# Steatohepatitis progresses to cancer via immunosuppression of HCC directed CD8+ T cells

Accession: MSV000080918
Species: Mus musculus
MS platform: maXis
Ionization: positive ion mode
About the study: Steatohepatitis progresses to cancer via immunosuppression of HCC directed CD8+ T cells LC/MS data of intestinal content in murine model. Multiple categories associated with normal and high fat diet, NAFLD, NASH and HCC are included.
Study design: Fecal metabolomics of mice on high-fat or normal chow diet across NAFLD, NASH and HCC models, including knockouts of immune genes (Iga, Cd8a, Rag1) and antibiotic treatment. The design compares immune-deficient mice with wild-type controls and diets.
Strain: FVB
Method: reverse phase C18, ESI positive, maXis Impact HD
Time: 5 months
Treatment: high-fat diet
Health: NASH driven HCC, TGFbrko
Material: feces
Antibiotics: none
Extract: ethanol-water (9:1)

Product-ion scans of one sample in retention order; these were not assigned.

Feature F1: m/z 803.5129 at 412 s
[
329.244=100
347.253=62
415.280=56
411.215=34
413.266=24
330.250=22
307.260=22
357.279=17
412.221=14
348.254=14
414.267=8
416.283=8
308.266=8
410.330=7
415.211=7
433.288=6
608.422=6
413.221=6
337.266=5
331.254=5
803.502=5
358.283=5
]

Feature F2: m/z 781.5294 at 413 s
[
307.262=100
357.278=74
358.284=20
308.266=19
375.285=9
261.221=8
135.115=7
282.279=7
243.209=7
355.261=5
161.131=4
175.147=4
123.116=3
767.581=3
]

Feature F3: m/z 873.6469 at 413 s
[
401.303=100
440.276=91
419.315=71
383.293=50
299.257=38
420.319=31
355.262=25
437.189=20
337.251=18
384.298=18
402.304=17
484.264=16
300.260=15
441.279=15
159.118=14
422.268=11
356.269=9
187.147=9
161.132=8
184.073=7
482.319=7
415.316=7
]

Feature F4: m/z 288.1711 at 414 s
[
286.272=100
268.264=14
256.264=10
240.271=9
250.252=7
269.260=7
251.234=7
275.159=6
257.267=5
226.249=5
83.087=5
276.149=5
266.133=4
113.963=4
253.143=3
254.115=3
278.156=3
]

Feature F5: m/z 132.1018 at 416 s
[
132.103=100
86.098=97
87.101=11
85.886=5
90.059=4
119.036=4
]

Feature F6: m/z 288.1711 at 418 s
[
286.271=100
268.264=19
256.260=16
257.264=11
276.159=9
251.234=8
240.287=8
252.136=8
241.269=7
250.248=7
286.213=7
259.178=7
153.128=6
271.082=6
272.153=6
84.084=6
238.145=6
198.959=6
243.105=6
245.128=6
269.261=5
221.131=5
]

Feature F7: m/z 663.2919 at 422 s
[
337.272=100
338.277=27
155.010=19
645.277=12
663.285=10
229.042=8
339.281=7
291.001=6
173.025=6
401.061=6
661.418=5
109.104=5
309.019=5
247.059=5
491.274=4
337.213=4
221.155=4
147.043=3
104.038=3
245.227=3
656.267=3
]

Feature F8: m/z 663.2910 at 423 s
[
337.273=100
155.008=19
338.275=14
663.290=14
645.278=14
229.045=9
309.012=7
383.049=7
247.057=6
234.981=5
339.282=4
646.291=4
263.234=4
211.035=3
93.070=3
165.162=3
320.264=3
83.087=3
]

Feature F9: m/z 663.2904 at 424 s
[
337.273=100
338.275=28
645.284=13
155.010=12
247.057=9
339.275=8
229.050=6
234.976=5
401.059=4
661.441=4
173.022=4
309.029=4
247.105=3
491.289=3
]

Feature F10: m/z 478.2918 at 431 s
[
478.298=100
337.274=63
104.107=56
184.072=53
338.272=43
475.300=36
142.025=28
306.284=28
131.083=23
476.364=20
283.167=18
476.302=18
124.999=18
423.246=18
265.125=17
382.160=16
458.297=15
83.087=15
460.280=15
247.170=14
288.186=14
475.369=14
]

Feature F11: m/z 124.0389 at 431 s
[
124.039=100
122.022=3
]

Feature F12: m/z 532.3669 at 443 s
[
532.366=100
201.068=12
260.117=8
195.002=4
529.340=4
530.333=4
154.942=3
121.102=3
81.074=3
243.085=3
226.128=3
159.114=3
293.204=3
335.203=3
95.086=2
433.238=2
248.080=2
304.205=2
309.136=2
515.296=2
97.063=2
530.384=2
]

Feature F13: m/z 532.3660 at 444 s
[
532.368=100
201.067=16
260.116=15
529.337=9
530.276=5
149.133=5
530.325=5
337.269=4
443.165=4
511.264=4
213.121=4
121.098=4
455.248=3
530.414=3
226.132=3
361.213=3
195.007=3
176.990=3
523.334=3
147.125=3
497.401=3
85.102=3
]

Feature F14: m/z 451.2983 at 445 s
[
313.273=100
436.281=18
314.277=10
282.278=10
179.047=8
393.241=5
216.063=4
162.022=3
451.297=3
]

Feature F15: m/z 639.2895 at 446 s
[
313.272=100
314.278=27
621.273=20
639.297=16
155.011=15
637.375=9
188.090=7
234.973=7
339.293=7
247.055=6
473.194=6
540.311=6
637.441=4
467.276=4
558.317=4
229.040=4
635.358=4
97.035=4
98.986=4
248.061=3
449.278=3
148.072=3
]

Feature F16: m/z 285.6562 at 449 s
[
277.154=100
184.073=98
162.946=87
158.040=73
172.950=66
210.968=53
216.982=48
276.830=39
244.021=38
166.035=36
273.015=35
181.099=34
217.076=34
280.036=34
281.850=34
175.148=32
266.170=32
267.289=32
127.114=31
246.994=31
104.106=29
207.177=29
]

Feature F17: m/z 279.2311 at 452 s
[
279.229=100
123.118=34
231.149=27
137.130=22
169.934=19
163.082=18
187.085=18
173.092=17
149.027=16
83.087=15
161.108=15
277.214=14
233.051=13
253.140=13
81.071=13
259.145=13
111.113=13
243.090=13
271.126=13
117.038=12
149.093=12
119.084=12
]

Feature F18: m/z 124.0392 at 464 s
[
124.040=100
124.085=23
123.059=17
123.037=6
123.088=4
]

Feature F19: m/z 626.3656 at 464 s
[
626.368=100
286.067=69
623.291=12
292.302=9
542.325=9
534.314=9
188.091=9
608.362=7
155.008=7
229.048=6
234.977=6
624.299=5
243.028=5
624.441=5
623.341=4
122.059=4
624.412=4
287.074=4
390.282=4
162.113=4
605.297=4
609.347=3
]

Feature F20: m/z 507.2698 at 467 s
[
507.269=100
195.000=20
313.274=18
505.346=17
504.341=15
176.994=14
184.074=13
241.139=5
303.255=5
489.356=5
246.195=5
365.304=5
247.051=5
445.267=4
490.345=4
181.100=4
359.267=4
285.237=4
486.334=4
391.256=4
314.269=4
504.286=4
]

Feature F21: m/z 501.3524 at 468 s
[
501.352=100
499.374=23
443.244=13
313.285=9
499.308=9
485.331=6
498.420=6
484.288=5
133.099=5
291.184=5
184.070=5
259.170=5
171.118=4
104.108=4
233.100=4
352.122=4
481.331=4
315.278=4
323.719=4
499.267=4
347.265=4
482.397=4
]

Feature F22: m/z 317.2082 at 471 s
[
317.208=100
181.079=13
297.162=13
315.306=12
267.092=12
264.237=12
125.112=11
149.035=11
179.171=11
309.682=11
113.097=10
129.070=10
234.905=9
166.984=9
197.109=9
274.167=8
95.086=8
188.958=8
257.130=8
285.293=8
229.097=7
242.066=7
]

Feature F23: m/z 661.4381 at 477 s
[
229.153=100
661.440=37
339.287=17
230.156=11
337.276=9
367.283=6
530.340=4
389.179=4
121.101=3
183.148=3
]

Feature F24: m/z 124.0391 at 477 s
[
124.038=100
84.049=3
]

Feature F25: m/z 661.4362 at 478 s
[
229.154=100
661.436=31
230.159=21
339.290=21
367.277=16
389.182=9
337.272=8
183.147=6
340.295=5
137.097=4
338.275=4
155.009=4
390.192=4
340.224=4
81.070=4
659.427=3
645.286=3
659.477=3
135.118=3
224.098=3
211.044=3
287.887=3
]

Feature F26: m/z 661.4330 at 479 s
[
229.154=100
661.433=37
339.289=28
230.159=20
337.273=10
155.009=8
659.399=7
389.186=6
229.048=6
647.292=6
183.123=6
367.280=5
644.403=4
247.066=4
147.047=4
107.083=3
658.357=3
659.445=3
658.467=3
355.239=3
513.234=3
435.263=3
]

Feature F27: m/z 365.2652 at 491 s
[
365.263=100
363.246=48
363.271=28
345.322=25
363.334=22
149.109=20
221.795=16
347.289=14
299.205=13
321.301=13
321.248=13
222.180=12
267.141=12
301.994=11
248.238=11
356.226=11
133.101=10
175.028=10
320.124=10
179.141=10
194.107=10
317.238=10
]

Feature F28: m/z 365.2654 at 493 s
[
365.265=100
363.334=50
345.322=38
149.106=37
363.249=27
363.284=14
350.302=11
330.288=8
341.286=8
345.250=8
81.071=8
344.677=7
347.238=7
97.104=7
346.332=7
354.661=7
329.238=7
318.724=6
322.141=6
339.240=6
363.172=6
128.059=6
]

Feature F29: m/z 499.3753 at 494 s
[
499.377=100
497.356=12
327.289=12
497.284=11
149.132=7
147.075=7
496.327=6
145.050=6
95.087=5
451.272=5
341.294=5
339.289=4
496.374=4
461.349=4
247.240=4
381.303=4
125.104=4
228.148=4
207.108=4
332.267=3
187.043=3
331.261=3
]

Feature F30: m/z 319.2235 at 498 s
[
319.224=100
151.112=15
229.046=14
247.213=12
272.166=12
288.160=12
99.084=11
187.148=10
237.144=10
269.106=10
270.167=10
185.021=9
149.007=9
300.295=9
317.191=9
226.958=9
233.016=9
279.157=9
283.762=9
142.023=8
96.923=8
110.973=8
]

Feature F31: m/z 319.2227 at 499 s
[
319.221=100
279.150=29
269.984=10
306.178=8
160.122=8
283.284=8
194.025=7
199.956=7
165.040=7
233.033=7
147.032=7
237.027=7
300.306=7
151.117=7
156.092=7
201.125=7
221.037=7
257.108=7
230.975=6
243.088=6
306.131=6
247.232=6
]

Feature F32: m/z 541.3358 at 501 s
[
541.336=100
487.282=11
341.303=5
102.057=3
339.215=3
539.326=3
104.108=3
538.821=3
539.424=2
538.312=2
539.282=2
379.283=2
506.361=1
184.073=1
525.461=1
539.825=1
457.312=1
521.308=1
395.250=1
492.346=1
539.370=1
168.104=1
]

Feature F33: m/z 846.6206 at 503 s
[
546.353=100
487.279=32
547.355=25
488.284=9
104.108=8
341.305=6
548.357=5
]

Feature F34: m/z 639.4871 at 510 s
[
639.489=100
357.231=76
339.220=67
375.242=27
321.210=18
340.224=14
358.233=11
313.278=6
637.435=5
376.245=5
637.403=5
322.214=4
538.523=3
357.175=3
204.085=3
343.215=2
377.225=2
636.429=2
]

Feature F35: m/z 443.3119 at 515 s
[
443.312=100
339.221=8
441.372=8
377.208=6
120.081=5
151.080=5
441.254=5
135.116=5
425.326=4
146.106=4
284.279=4
440.365=4
259.242=4
427.321=4
86.036=4
324.290=4
162.033=3
402.213=3
257.187=3
357.226=3
440.403=3
131.088=3
]

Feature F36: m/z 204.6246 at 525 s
[
193.118=100
131.001=45
149.012=43
167.025=28
81.071=22
185.037=13
187.190=12
202.120=10
112.984=9
97.105=9
93.068=8
181.119=7
145.078=6
95.087=5
132.998=5
147.116=5
179.065=5
125.134=5
100.992=5
83.087=5
109.106=5
97.991=4
]

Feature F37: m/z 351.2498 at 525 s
[
351.251=100
349.247=15
331.186=8
149.135=4
302.083=4
308.923=4
293.051=4
311.197=4
253.130=4
233.988=4
247.078=3
270.810=3
304.733=3
157.016=3
348.799=3
84.090=3
173.139=3
247.044=3
252.157=3
348.743=3
294.191=3
299.186=3
]

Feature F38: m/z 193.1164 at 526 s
[
131.003=100
135.052=64
161.114=59
149.102=43
120.086=38
149.132=36
135.115=34
]

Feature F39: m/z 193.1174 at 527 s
[
135.043=100
193.117=90
149.007=65
164.970=63
167.011=59
83.081=51
130.996=51
123.963=41
81.069=39
187.955=35
]

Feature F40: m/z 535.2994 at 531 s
[
535.301=100
195.003=21
184.072=17
533.384=10
341.302=8
176.992=8
532.372=8
269.037=6
104.106=5
517.286=4
533.304=4
443.255=4
213.083=4
135.082=4
444.252=3
342.293=3
176.971=3
533.346=3
305.224=3
253.191=3
403.296=3
517.376=3
]

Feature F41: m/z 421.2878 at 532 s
[
155.010=100
183.043=80
419.280=46
355.219=45
85.104=43
384.377=40
121.103=39
383.294=39
201.051=37
79.918=34
123.079=34
223.080=34
419.362=33
131.070=32
375.685=31
385.306=31
402.298=31
356.777=30
387.315=30
293.115=29
301.204=29
311.258=29
]

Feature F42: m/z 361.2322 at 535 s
[
341.304=100
76.040=84
81.072=77
106.062=77
85.067=75
133.101=75
218.976=73
303.257=70
322.195=70
133.071=61
157.097=61
299.294=59
279.809=57
150.058=55
197.215=55
338.297=55
193.119=50
279.229=50
306.067=50
346.141=50
227.799=48
230.133=48
]

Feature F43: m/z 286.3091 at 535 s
[
286.308=100
229.114=28
243.155=20
190.964=19
245.148=16
235.140=15
83.051=13
284.291=11
220.163=11
246.126=9
246.984=9
284.337=8
190.942=8
85.098=6
174.962=6
267.216=6
269.202=5
]

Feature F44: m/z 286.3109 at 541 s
[
286.312=100
284.327=25
218.131=20
86.105=13
266.167=12
149.015=12
253.151=10
150.136=8
173.110=8
132.093=8
150.054=8
167.144=4
]

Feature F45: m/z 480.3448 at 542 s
[
445.332=100
223.169=87
287.200=70
478.382=70
89.060=67
187.145=64
461.355=59
209.093=58
463.357=58
464.347=58
117.028=57
477.299=54
478.355=47
414.990=46
179.070=45
155.086=43
177.130=43
189.159=43
334.244=42
177.161=41
192.186=41
308.335=41
]

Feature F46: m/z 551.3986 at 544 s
[
374.258=100
374.759=44
337.205=26
375.261=11
197.119=8
243.140=7
206.124=7
551.400=7
393.231=5
319.194=4
131.000=4
549.376=3
338.207=3
374.719=3
]

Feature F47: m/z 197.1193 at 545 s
[
149.013=100
131.000=81
197.120=72
167.022=62
81.072=26
123.118=25
107.080=19
93.069=18
83.089=18
95.086=17
137.138=16
75.012=14
112.992=14
149.127=11
185.069=11
85.103=11
79.057=10
100.993=10
162.134=9
121.102=9
122.068=9
151.047=9
]

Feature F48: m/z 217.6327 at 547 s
[
206.124=100
197.118=59
149.012=41
131.003=30
167.022=18
109.102=11
105.072=6
95.083=6
81.071=5
207.121=5
79.056=5
149.133=5
133.101=5
113.098=4
198.126=4
153.129=4
100.991=3
]

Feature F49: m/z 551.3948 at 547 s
[
374.257=100
374.759=44
337.205=21
551.398=16
375.261=12
197.120=9
549.366=7
355.216=6
376.251=6
184.074=5
394.768=5
320.200=4
243.144=4
206.122=4
548.362=3
]

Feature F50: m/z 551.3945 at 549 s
[
374.256=100
374.760=52
337.204=32
551.390=21
243.144=19
197.122=14
206.125=11
375.260=11
184.073=11
549.366=10
131.001=7
548.392=7
376.759=6
149.008=6
338.206=5
95.087=5
319.189=5
313.272=5
355.216=4
374.723=4
163.150=4
339.215=4
]

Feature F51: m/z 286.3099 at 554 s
[
286.313=100
284.331=18
229.135=14
165.170=14
201.074=9
93.072=9
131.085=9
109.101=8
83.088=8
173.136=8
230.059=8
85.099=6
131.002=6
265.099=5
284.019=5
]

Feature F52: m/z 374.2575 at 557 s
[
374.259=100
337.206=21
149.016=12
339.284=12
263.239=11
121.099=8
175.145=8
332.186=8
297.795=7
341.197=7
357.245=7
184.045=7
326.247=6
321.889=6
341.698=6
93.072=6
109.103=6
135.115=6
321.666=6
96.089=5
208.049=5
217.191=5
]

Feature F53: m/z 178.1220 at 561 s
[
178.125=100
119.053=19
150.012=10
92.058=9
174.124=8
118.057=6
]

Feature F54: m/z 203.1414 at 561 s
[
180.126=100
198.137=43
165.121=41
189.134=31
181.127=28
156.116=24
191.084=14
180.087=13
192.134=10
163.118=10
174.131=10
134.087=9
162.118=8
187.046=8
129.071=8
171.121=7
142.089=4
]

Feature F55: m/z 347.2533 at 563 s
[
347.253=100
327.745=15
327.170=14
345.236=13
336.259=12
327.252=11
313.271=10
99.119=10
316.974=10
345.293=8
302.191=7
337.256=7
75.050=7
106.064=7
240.160=7
211.092=7
231.078=6
180.125=6
287.074=6
343.215=6
149.012=6
202.084=6
]

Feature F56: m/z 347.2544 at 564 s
[
347.254=100
327.256=26
327.764=17
180.129=10
345.234=10
231.144=9
75.045=9
93.059=9
304.189=9
295.197=8
119.000=8
131.005=7
85.105=7
210.896=7
217.149=7
86.098=6
328.256=6
271.119=6
113.136=6
141.159=6
148.090=6
305.256=6
]

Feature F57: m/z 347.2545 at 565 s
[
347.253=100
281.093=12
336.260=9
289.187=9
311.198=8
316.223=7
302.264=7
325.072=7
93.051=6
180.125=6
327.255=6
86.099=5
327.758=5
197.221=5
312.196=5
303.143=5
345.339=5
314.283=5
83.087=4
345.221=4
239.142=4
249.181=4
]

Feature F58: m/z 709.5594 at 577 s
[
353.265=100
379.281=77
380.285=20
354.270=19
381.286=4
363.262=3
]

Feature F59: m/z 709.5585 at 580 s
[
353.266=100
379.281=96
354.269=23
380.286=14
381.292=5
184.072=3
376.277=3
349.274=3
]

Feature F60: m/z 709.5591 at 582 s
[
379.280=100
353.265=91
354.266=26
380.286=13
707.389=7
349.276=6
184.074=6
379.234=4
351.232=4
355.276=4
707.514=4
706.482=3
707.445=3
350.269=3
]

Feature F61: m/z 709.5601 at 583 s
[
379.281=100
353.267=90
380.284=26
354.269=23
350.274=6
184.073=5
349.270=5
351.253=4
355.271=4
554.921=4
381.288=4
376.268=4
707.460=3
706.480=3
431.283=3
]

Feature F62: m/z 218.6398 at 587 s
[
207.133=100
149.011=42
167.022=36
131.002=30
217.097=23
109.104=17
83.088=13
123.844=13
81.071=12
119.005=11
209.134=11
216.191=11
95.084=10
208.135=10
100.993=9
121.102=9
132.006=8
123.113=8
151.006=8
174.106=8
86.976=7
82.981=7
]

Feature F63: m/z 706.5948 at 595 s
[
184.072=100
350.301=99
379.281=53
349.271=31
703.577=30
351.305=25
704.580=19
380.285=11
185.076=6
703.449=4
703.490=4
554.916=3
554.413=3
555.424=3
]
